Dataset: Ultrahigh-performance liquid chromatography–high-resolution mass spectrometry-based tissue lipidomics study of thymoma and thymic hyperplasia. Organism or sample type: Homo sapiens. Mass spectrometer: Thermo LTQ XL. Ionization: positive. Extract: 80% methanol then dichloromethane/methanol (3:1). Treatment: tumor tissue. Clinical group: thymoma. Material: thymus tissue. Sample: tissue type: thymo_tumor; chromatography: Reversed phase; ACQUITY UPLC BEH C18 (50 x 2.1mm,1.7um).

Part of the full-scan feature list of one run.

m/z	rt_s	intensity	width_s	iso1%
551.557	660	1.8e4	19	-
752.648	660	1.5e4	16	-
755.566	661	1.4e5	17	11
752.588	661	8.4e4	12	44
752.530	661	5.2e4	8	-
770.541	661	3.7e4	14	48
839.665	661	3.3e4	9	27
198.756	661	1.5e4	26	-
629.508	661	1.4e4	18	-
752.674	661	1.4e4	11	-
752.535	662	9.0e4	7	56
752.604	662	3.7e4	18	45
752.620	662	2.6e4	16	49
752.503	662	2.5e4	20	-
629.526	662	2.0e4	6	-
802.648	662	1.7e4	17	-
273.493	662	1.4e4	22	-
798.635	663	5.1e4	21	48
196.869	663	2.4e4	9	-
838.690	664	1.6e4	18	-
753.605	664	1.7e4	9	-
188.142	664	1.5e4	20	-
753.508	664	1.4e4	20	-
752.521	665	5.3e4	13	-
801.643	665	3.7e4	17	-
839.589	665	2.0e4	13	-
752.484	665	2.0e4	6	53
752.638	665	1.7e4	18	-
770.530	665	1.6e4	6	51
838.542	665	1.4e4	14	-
752.463	665	1.4e4	18	-
712.585	666	3.5e4	16	44
752.627	666	2.4e4	16	50
774.537	666	2.2e4	19	-
838.710	666	1.6e4	12	-
752.477	667	1.4e4	18	-
478.496	667	1.4e4	15	-
752.523	669	3.9e4	7	-
752.589	670	4.4e4	9	-
668.581	670	2.4e4	12	43
782.566	671	3.6e4	14	41
732.552	672	7.8e4	17	35
631.468	672	7.2e4	14	36
891.662	672	1.6e4	22	32
640.576	673	5.7e4	16	-
838.667	673	2.7e4	7	-
812.641	674	2.2e4	17	-
753.539	674	2.1e4	6	-
812.651	674	1.6e4	13	49
615.493	675	1.1e5	14	29
118.085	675	7.4e4	63	-
820.618	675	3.9e4	17	-
890.658	675	2.8e4	22	-
638.588	678	1.4e4	13	-
821.621	680	2.1e4	14	-
116.143	680	2.1e4	24	-
636.537	680	1.8e4	15	39
636.580	680	1.8e4	14	40
330.336	680	1.6e4	21	31
145.169	681	4.8e4	17	-
384.346	681	3.1e4	53	-
657.483	681	1.8e4	17	35
118.086	682	7.2e4	31	-
874.664	682	3.8e4	19	58
1114.042	682	1.6e4	21	71
521.539	683	7.4e4	14	23
111.091	683	3.5e4	21	-
641.508	683	3.1e4	15	-
125.107	683	1.5e4	15	-
139.122	683	1.4e4	7	-
174.160	684	5.7e4	20	5
429.403	684	4.3e4	16	23
436.340	684	2.3e4	17	23
274.273	684	2.3e4	25	-
358.367	684	1.6e4	25	-
117.138	684	1.4e4	23	-
240.268	685	1.3e5	16	-
177.033	685	7.4e4	33	-
704.557	685	3.3e4	15	-
250.955	685	1.7e4	21	-
113.107	686	5.4e4	36	-
115.122	687	3.1e4	20	-
241.272	688	1.5e4	13	-
688.585	689	2.5e4	11	-
788.546	689	1.6e4	4	-
593.596	690	3.8e4	9	32
788.527	690	1.7e4	3	-
530.527	691	6.0e4	23	27
780.590	691	4.4e4	14	47
266.284	691	2.9e4	23	-
754.575	693	8.2e4	12	37
638.558	693	2.6e4	13	-
611.606	693	2.2e4	10	40
762.558	695	2.7e4	4	-
789.676	695	2.7e4	5	34
790.562	695	2.1e4	14	-
826.627	696	2.4e4	21	-
842.586	696	1.6e4	35	-
788.471	697	2.4e4	3	-
846.596	697	2.1e4	15	-
